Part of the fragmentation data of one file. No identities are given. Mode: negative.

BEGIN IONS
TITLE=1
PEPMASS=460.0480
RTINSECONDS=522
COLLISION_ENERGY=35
392.0596 100
393.0629 15
423.9960 6
END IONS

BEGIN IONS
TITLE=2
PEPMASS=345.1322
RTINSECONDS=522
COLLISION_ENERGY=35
277.1442 100
197.1156 12
278.1476 11
276.9405 9
299.2085 3
END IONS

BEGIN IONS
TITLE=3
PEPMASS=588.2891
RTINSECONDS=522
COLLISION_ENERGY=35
570.2770 100
241.1191 71
370.1614 59
544.2618 47
352.1510 41
571.2803 15
239.0668 10
545.2653 9
197.1290 7
552.2678 6
371.1655 6
END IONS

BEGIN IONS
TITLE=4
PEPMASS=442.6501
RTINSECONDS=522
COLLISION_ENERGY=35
434.1453 100
380.1570 54
283.1410 15
382.1629 12
374.8852 9
381.1603 9
425.1372 5
351.8923 3
373.8995 3
END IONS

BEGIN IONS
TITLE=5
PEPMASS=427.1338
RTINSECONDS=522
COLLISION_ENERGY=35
337.1383 100
338.1422 13
359.8711 8
369.0751 4
END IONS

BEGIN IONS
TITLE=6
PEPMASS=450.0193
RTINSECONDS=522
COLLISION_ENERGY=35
392.0594 100
273.9861 50
414.0415 18
393.0628 16
405.0363 6
304.9137 5
333.9629 5
251.9603 5
274.9897 4
216.0271 4
381.9827 4
431.0169 4
404.0261 3
END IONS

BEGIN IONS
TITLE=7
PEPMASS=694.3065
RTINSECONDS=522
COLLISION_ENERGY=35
578.2940 100
579.2775 56
676.2939 50
677.2967 9
580.2809 8
540.2309 8
464.2153 7
632.3050 7
310.1423 6
561.2674 6
650.3144 5
560.2840 5
267.1474 4
328.1524 4
END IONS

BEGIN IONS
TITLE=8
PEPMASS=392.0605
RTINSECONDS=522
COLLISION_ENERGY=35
216.0277 100
217.0312 6
198.0172 5
194.0458 4
364.9713 4
END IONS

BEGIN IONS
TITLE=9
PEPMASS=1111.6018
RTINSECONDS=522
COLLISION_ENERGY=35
1093.5878 100
1075.5771 34
980.5041 33
1094.5918 21
962.4937 12
882.5045 9
1076.5800 9
864.4959 7
981.5053 6
END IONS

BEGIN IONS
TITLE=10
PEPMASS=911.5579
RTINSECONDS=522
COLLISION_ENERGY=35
570.3618 100
740.4669 100
680.3982 96
850.5032 64
400.2572 52
510.2932 50
723.4393 36
357.2151 28
893.5469 27
783.5092 26
741.4703 22
681.4007 20
911.5561 17
851.5068 17
END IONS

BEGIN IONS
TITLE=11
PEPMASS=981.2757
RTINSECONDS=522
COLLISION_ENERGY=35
963.2634 100
679.1147 22
564.0896 21
964.2681 20
945.2528 19
582.0993 19
648.1572 13
467.0720 11
777.2016 6
661.1050 5
546.0800 4
599.1278 4
946.2526 4
906.2422 3
END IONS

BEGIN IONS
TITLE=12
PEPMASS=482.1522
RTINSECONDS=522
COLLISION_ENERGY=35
473.1456 100
380.1572 14
464.1406 11
283.1410 10
474.1478 8
END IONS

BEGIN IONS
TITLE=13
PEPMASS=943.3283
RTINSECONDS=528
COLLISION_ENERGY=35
925.3170 100
907.3061 27
926.3191 22
526.1424 21
908.3076 6
924.3326 5
END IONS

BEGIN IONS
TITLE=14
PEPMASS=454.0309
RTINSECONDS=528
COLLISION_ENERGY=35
408.0245 100
277.9980 37
409.0277 13
348.0034 5
304.0135 5
END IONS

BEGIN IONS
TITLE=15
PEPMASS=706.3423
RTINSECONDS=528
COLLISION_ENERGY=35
688.3299 100
502.2661 18
689.3329 18
600.2674 5
670.3182 4
END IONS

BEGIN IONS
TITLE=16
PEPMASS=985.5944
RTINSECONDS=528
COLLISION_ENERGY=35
814.5033 100
644.3985 85
797.4770 85
754.4348 69
924.5397 59
967.5819 59
357.2149 35
474.2934 27
857.5453 27
527.3201 24
467.2514 24
584.3302 23
815.5059 22
798.4798 19
END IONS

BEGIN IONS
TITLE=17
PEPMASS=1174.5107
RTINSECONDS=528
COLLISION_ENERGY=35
883.4144 100
884.4177 24
500.2730 9
1130.5201 3
1156.4987 3
END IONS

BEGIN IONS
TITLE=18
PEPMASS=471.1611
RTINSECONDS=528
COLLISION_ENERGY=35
462.1548 100
380.1572 57
462.6561 31
453.1496 23
283.1411 19
453.6502 10
381.1616 8
185.0567 6
463.1572 6
461.6626 5
412.0991 3
END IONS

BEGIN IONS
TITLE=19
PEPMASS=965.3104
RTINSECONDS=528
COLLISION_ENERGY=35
947.2985 100
548.1240 57
929.2879 28
948.3005 19
451.1079 13
566.1342 11
549.1272 7
530.1136 5
632.1926 5
583.1609 4
433.0974 4
930.2895 3
END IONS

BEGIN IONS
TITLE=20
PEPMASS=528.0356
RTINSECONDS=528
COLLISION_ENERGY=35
460.0467 100
392.0592 39
351.9416 29
482.0286 24
353.0874 23
461.0504 18
482.9356 18
393.0625 7
191.0551 4
483.0301 3
END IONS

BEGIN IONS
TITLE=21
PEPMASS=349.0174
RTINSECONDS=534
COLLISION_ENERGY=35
269.0601 100
182.0281 46
261.9848 46
320.9446 28
302.9343 14
270.0629 9
321.8718 6
121.9916 6
165.9815 4
END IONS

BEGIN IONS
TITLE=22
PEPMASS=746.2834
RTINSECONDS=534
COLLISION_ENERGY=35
682.2830 100
683.2859 23
655.2596 8
716.2695 7
731.2563 6
728.2693 4
END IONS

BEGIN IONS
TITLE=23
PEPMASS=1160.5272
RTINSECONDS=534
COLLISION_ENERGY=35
1045.4976 100
1096.5264 75
1130.5137 65
1142.5140 61
1015.4880 31
981.4998 20
1112.5031 18
1046.5005 18
1097.5294 16
1078.5150 16
1027.4871 16
1044.5132 14
1143.5109 13
1066.5154 13
END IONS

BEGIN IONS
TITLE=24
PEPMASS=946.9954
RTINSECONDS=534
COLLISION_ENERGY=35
922.9843 100
923.4857 98
923.9874 41
929.4834 22
928.9844 16
929.9826 11
667.3642 10
914.4733 9
914.9729 9
781.4041 6
915.4708 5
684.3890 4
END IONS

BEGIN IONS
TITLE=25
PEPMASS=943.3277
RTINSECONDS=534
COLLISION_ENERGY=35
925.3168 100
907.3053 26
926.3216 23
526.1436 19
908.3085 6
924.3337 5
527.1472 4
END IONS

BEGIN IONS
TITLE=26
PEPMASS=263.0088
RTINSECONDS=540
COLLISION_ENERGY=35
235.0134 100
217.0029 32
172.9768 30
190.9873 29
232.9978 10
214.9872 6
236.0166 5
166.8976 4
218.9195 3
END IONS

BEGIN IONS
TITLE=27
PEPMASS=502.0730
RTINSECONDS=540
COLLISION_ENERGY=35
390.0584 100
391.0612 18
430.0508 5
434.8713 4
END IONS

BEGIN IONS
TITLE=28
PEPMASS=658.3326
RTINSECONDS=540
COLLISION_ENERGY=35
640.3202 100
397.2199 69
485.2147 35
527.2363 34
641.3139 21
260.1039 11
373.1876 10
616.3087 8
416.2045 7
467.2042 6
251.1512 6
259.1197 6
398.2233 6
284.1359 5
END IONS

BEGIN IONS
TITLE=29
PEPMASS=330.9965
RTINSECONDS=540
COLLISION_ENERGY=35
263.0085 100
218.9822 9
302.8437 5
264.0119 5
218.9966 4
286.9158 3
234.9326 3
END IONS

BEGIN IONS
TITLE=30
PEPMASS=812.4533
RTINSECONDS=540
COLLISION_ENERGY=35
782.4406 100
794.4404 52
795.4279 35
783.4433 26
764.4308 14
666.3820 12
776.4309 11
636.3732 7
765.4231 7
796.4299 6
746.4200 5
777.4241 4
525.3405 3
END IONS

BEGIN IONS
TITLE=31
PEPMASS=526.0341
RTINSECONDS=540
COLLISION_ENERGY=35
432.0462 100
390.0582 68
458.0455 25
433.0492 18
391.0612 13
459.0483 5
END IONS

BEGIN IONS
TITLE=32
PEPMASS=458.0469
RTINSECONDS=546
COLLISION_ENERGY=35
390.0585 100
391.0612 17
END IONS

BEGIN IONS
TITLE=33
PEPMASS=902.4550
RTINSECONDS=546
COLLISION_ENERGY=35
828.9268 100
829.4271 87
837.9315 83
708.3558 77
838.4326 66
708.8565 48
884.9410 44
884.4425 37
829.9278 27
819.9214 27
820.4213 26
893.4473 22
885.4400 19
838.9339 18
END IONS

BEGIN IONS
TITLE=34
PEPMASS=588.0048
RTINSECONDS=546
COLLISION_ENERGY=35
520.0159 100
390.0581 23
521.0189 17
452.9241 4
412.0395 3
END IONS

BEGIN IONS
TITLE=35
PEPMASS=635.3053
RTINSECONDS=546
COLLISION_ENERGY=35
617.2930 100
502.2663 19
618.2960 17
600.2662 7
582.2558 5
599.2826 5
503.2712 4
END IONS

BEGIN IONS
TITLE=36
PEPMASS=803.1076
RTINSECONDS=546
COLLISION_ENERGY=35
390.0579 100
310.1012 23
391.0608 11
240.0354 4
END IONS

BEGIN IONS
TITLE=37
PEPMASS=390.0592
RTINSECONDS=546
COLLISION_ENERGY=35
310.1019 100
311.1047 12
END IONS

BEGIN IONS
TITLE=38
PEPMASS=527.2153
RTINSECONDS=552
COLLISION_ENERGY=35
263.1036 100
264.1071 10
459.0689 5
END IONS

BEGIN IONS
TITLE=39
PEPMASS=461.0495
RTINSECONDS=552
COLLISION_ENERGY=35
415.0431 100
393.0611 15
416.0465 12
END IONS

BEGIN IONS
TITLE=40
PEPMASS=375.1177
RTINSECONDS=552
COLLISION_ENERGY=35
263.1035 100
264.1070 10
285.0854 6
145.0617 3
END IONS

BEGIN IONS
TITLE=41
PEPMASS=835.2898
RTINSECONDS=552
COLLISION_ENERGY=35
549.1962 100
550.1995 16
263.1040 10
571.1784 3
END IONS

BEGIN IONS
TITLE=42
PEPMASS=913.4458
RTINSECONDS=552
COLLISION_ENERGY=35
848.9221 100
849.4235 77
839.9169 75
840.4174 64
904.4380 50
719.3463 46
719.8472 32
895.9297 27
904.9389 21
840.9176 20
849.9250 20
369.1776 18
892.4324 16
895.4326 16
END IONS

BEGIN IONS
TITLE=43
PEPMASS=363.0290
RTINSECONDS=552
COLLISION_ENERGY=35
319.0380 100
317.0228 93
345.0177 76
301.0283 49
227.9602 47
318.0300 45
273.0331 38
335.0332 28
327.0074 14
283.0178 13
209.9501 13
346.0205 13
320.0409 12
299.0127 12
END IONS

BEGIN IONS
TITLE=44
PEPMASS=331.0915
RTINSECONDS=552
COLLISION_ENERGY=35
263.1036 100
264.1071 11
END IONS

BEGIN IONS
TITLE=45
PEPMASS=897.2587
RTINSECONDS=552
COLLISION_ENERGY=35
851.2530 100
852.2561 36
END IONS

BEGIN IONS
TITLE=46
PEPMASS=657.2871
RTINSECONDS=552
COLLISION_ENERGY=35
639.2749 100
640.2780 16
622.2489 12
524.2484 10
542.2583 8
623.2552 3
END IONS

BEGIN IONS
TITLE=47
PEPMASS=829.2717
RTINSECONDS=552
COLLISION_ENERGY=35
565.1609 100
566.1641 18
547.1505 18
548.1538 4
END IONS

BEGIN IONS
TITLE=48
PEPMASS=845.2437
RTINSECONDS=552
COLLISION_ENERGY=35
581.1328 100
582.1356 19
580.1268 11
END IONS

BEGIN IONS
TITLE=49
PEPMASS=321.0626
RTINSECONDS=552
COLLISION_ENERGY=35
263.1035 100
264.1070 10
276.8963 3
END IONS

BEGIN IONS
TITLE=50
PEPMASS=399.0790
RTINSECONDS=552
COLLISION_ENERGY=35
331.0909 100
353.0735 26
263.1036 21
285.0855 20
332.0943 12
352.9993 8
END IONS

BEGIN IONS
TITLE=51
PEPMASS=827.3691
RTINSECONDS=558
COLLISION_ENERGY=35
797.3570 100
809.3571 94
486.2201 55
779.3469 29
798.3605 27
456.2098 23
810.3604 22
468.2098 11
678.2632 10
780.3510 8
426.1988 8
627.2524 7
487.2226 6
791.3474 6
END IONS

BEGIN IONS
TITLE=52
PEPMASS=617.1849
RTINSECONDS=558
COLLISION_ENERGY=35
549.1961 100
550.1991 17
571.1777 17
263.1038 11
352.9993 8
331.0911 7
353.0733 5
571.0848 4
END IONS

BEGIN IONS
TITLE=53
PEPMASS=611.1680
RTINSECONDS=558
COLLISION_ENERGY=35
565.1610 100
566.1639 17
END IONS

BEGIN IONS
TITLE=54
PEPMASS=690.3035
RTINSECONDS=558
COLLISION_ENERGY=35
668.2887 100
681.2963 85
659.2834 57
668.7902 54
659.7847 39
681.7971 36
672.2911 25
646.2755 22
672.7907 21
616.7754 21
637.2703 18
637.7716 14
650.2779 13
669.2919 12
END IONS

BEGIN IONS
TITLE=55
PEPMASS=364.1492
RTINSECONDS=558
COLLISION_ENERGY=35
320.1223 100
321.1258 9
END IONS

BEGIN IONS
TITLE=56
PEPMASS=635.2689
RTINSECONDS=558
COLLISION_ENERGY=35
617.2554 100
618.2584 16
599.2464 15
372.1196 12
600.2488 4
END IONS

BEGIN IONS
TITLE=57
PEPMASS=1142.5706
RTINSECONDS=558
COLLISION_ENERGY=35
1124.5570 100
1125.5593 21
994.4465 6
1106.5472 4
END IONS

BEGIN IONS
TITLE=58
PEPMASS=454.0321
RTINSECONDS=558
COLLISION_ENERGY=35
362.0204 100
363.0229 16
408.0258 10
END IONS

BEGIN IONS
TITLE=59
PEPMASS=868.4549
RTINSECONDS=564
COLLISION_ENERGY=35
853.4478 100
853.9488 80
844.9361 37
845.4366 29
854.4501 26
511.2636 14
625.3062 12
845.9377 10
844.4427 7
850.9359 6
851.4339 6
528.2901 5
796.4264 5
796.9274 4
END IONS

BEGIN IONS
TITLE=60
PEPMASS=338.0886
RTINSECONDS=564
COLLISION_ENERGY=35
193.0351 100
310.9162 20
294.8666 10
113.0242 7
292.9051 6
194.0384 4
131.0346 4
321.1927 4
201.0377 3
END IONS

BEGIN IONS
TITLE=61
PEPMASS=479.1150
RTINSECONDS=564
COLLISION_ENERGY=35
433.1078 100
434.1106 15
432.8932 6
301.0663 4
227.9970 4
186.0382 4
411.8122 4
411.0295 3
433.9504 3
END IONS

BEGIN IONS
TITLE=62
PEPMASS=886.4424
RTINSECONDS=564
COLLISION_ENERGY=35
868.4528 100
868.9538 64
853.4472 22
869.4549 21
853.9484 16
859.9419 10
860.4424 6
854.4509 6
859.4480 5
END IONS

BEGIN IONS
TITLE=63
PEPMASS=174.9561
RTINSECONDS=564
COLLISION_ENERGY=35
146.9610 100
END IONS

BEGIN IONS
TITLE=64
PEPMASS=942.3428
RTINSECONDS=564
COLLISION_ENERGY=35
924.3326 100
925.3220 81
526.1420 21
907.3071 19
906.3231 6
609.2268 5
508.1328 3
END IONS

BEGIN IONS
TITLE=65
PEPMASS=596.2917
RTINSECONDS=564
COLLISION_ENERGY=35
528.3034 100
529.3067 19
550.2851 9
END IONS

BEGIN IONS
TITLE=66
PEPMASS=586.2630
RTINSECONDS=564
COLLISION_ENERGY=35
528.3034 100
529.3065 19
550.2852 5
END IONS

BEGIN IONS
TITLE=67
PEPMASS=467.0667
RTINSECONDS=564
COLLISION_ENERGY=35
331.0911 100
421.0606 40
399.0787 33
431.1681 25
332.0947 11
420.9819 9
421.0011 8
263.1039 7
330.9964 6
398.9822 5
422.0628 4
400.0820 4
450.0371 4
432.1704 4
END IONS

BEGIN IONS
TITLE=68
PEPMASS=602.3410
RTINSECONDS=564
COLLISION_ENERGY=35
566.2502 100
431.2512 48
584.3298 34
297.1459 26
567.2539 22
413.2406 18
315.1562 16
474.2930 12
485.2613 9
467.2515 8
541.2886 8
432.2550 7
512.8454 6
528.3023 6
END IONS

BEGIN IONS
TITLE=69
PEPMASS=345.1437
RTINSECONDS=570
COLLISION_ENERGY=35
277.1556 100
278.1592 12
END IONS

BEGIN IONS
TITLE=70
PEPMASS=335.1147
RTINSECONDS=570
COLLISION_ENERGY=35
277.1556 100
278.1591 12
244.9290 7
END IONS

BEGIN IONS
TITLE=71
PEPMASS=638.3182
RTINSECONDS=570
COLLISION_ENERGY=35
528.3035 100
510.2930 36
529.3066 19
511.2963 5
END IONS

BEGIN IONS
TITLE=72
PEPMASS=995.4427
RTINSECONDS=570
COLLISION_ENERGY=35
951.4162 100
952.4191 28
947.4211 28
965.4312 28
933.4058 25
977.4313 19
903.3956 19
921.4098 12
934.4073 9
907.3903 8
948.4223 8
978.4301 8
966.4334 7
904.3964 6
END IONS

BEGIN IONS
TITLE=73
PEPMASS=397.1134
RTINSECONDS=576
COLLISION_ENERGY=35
379.1020 100
362.0754 63
361.0915 11
380.1068 11
363.0790 9
352.1849 7
328.9036 6
END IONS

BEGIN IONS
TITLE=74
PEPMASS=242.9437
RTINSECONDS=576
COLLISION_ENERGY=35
174.9560 100
END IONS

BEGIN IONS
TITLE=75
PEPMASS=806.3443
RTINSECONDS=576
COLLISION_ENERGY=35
686.2992 100
779.9615 49
644.2887 32
687.3021 23
716.3097 17
780.9642 13
788.3308 9
626.2778 8
658.9246 8
668.2890 6
761.9542 6
762.3499 6
657.9326 6
645.2920 5
END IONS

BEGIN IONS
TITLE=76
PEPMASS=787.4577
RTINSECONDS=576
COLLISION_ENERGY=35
741.4505 100
742.4536 26
END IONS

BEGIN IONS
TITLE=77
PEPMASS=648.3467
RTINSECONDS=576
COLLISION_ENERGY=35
510.2931 100
602.3399 50
528.3034 21
511.2967 20
558.8781 14
603.3426 7
END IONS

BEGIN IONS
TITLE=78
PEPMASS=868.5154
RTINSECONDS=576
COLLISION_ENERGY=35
850.5034 100
740.4666 89
570.3618 77
680.3985 42
527.3200 40
510.2932 33
851.5067 25
637.3570 23
741.4721 20
467.2519 19
400.2576 12
571.3648 11
339.2043 10
357.2149 10
END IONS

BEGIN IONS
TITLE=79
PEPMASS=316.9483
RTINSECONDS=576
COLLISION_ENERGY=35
248.9604 100
112.9860 61
248.8997 28
180.9731 18
262.9172 17
288.9342 8
272.9384 7
221.8426 6
180.9005 6
227.9747 5
273.8928 4
273.9108 4
245.9853 3
END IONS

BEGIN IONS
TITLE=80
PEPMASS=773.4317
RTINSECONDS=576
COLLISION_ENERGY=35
743.4195 100
686.3982 29
744.4215 28
473.2627 23
756.4048 18
731.4075 13
755.4185 11
687.3977 9
470.2613 8
440.2513 4
711.4289 4
668.3897 4
732.4112 4
726.3927 3
END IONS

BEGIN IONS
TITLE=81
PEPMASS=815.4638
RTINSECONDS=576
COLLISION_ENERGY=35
785.4518 100
786.4547 23
797.4517 21
668.3729 14
698.3828 12
571.3574 10
541.3466 8
798.4475 7
540.3160 4
769.4615 4
553.3456 4
724.7680 3
END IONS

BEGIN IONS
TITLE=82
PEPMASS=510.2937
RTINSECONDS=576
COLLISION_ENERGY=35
400.2566 100
382.2459 87
492.2821 57
297.1459 31
187.1087 14
493.2857 14
401.2595 13
442.8752 12
383.2500 12
322.1772 6
339.2053 6
466.3036 5
398.7995 5
383.2258 4
END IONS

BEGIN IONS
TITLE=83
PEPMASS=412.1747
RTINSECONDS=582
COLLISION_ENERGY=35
187.0975 100
353.1005 22
224.0692 12
188.1009 7
242.0799 7
111.0816 5
358.8897 3
END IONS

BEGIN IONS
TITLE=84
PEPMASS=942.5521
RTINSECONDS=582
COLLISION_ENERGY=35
814.5036 100
644.3986 88
924.5400 62
754.4351 48
584.3301 36
924.3334 33
527.3199 26
815.5062 25
925.5430 19
925.3259 18
637.3558 16
645.4014 16
467.2513 14
755.4376 12
END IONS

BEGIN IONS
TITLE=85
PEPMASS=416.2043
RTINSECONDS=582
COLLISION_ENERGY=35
358.1983 100
359.2016 16
END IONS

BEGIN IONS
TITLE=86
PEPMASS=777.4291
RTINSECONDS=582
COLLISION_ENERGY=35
741.4505 100
742.4537 24
END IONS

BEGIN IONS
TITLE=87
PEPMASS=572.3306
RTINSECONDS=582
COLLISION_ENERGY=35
401.2405 100
511.2769 34
444.2824 13
402.2439 13
554.3194 10
383.2298 8
512.2806 7
299.1727 5
340.1878 3
END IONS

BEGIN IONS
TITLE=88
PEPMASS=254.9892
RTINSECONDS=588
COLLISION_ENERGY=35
187.0010 100
229.0086 13
210.9252 10
210.9981 8
188.0043 6
END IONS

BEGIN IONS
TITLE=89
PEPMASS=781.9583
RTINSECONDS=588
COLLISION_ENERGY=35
634.9401 100
593.9471 76
616.9377 38
633.9393 30
594.9489 29
614.9146 4
END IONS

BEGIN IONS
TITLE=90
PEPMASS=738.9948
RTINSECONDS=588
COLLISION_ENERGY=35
572.9657 100
573.9690 16
591.9516 6
END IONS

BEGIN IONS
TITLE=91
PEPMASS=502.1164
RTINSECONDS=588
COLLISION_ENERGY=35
165.0190 100
314.1065 86
315.1095 10
166.0225 6
458.9694 3
END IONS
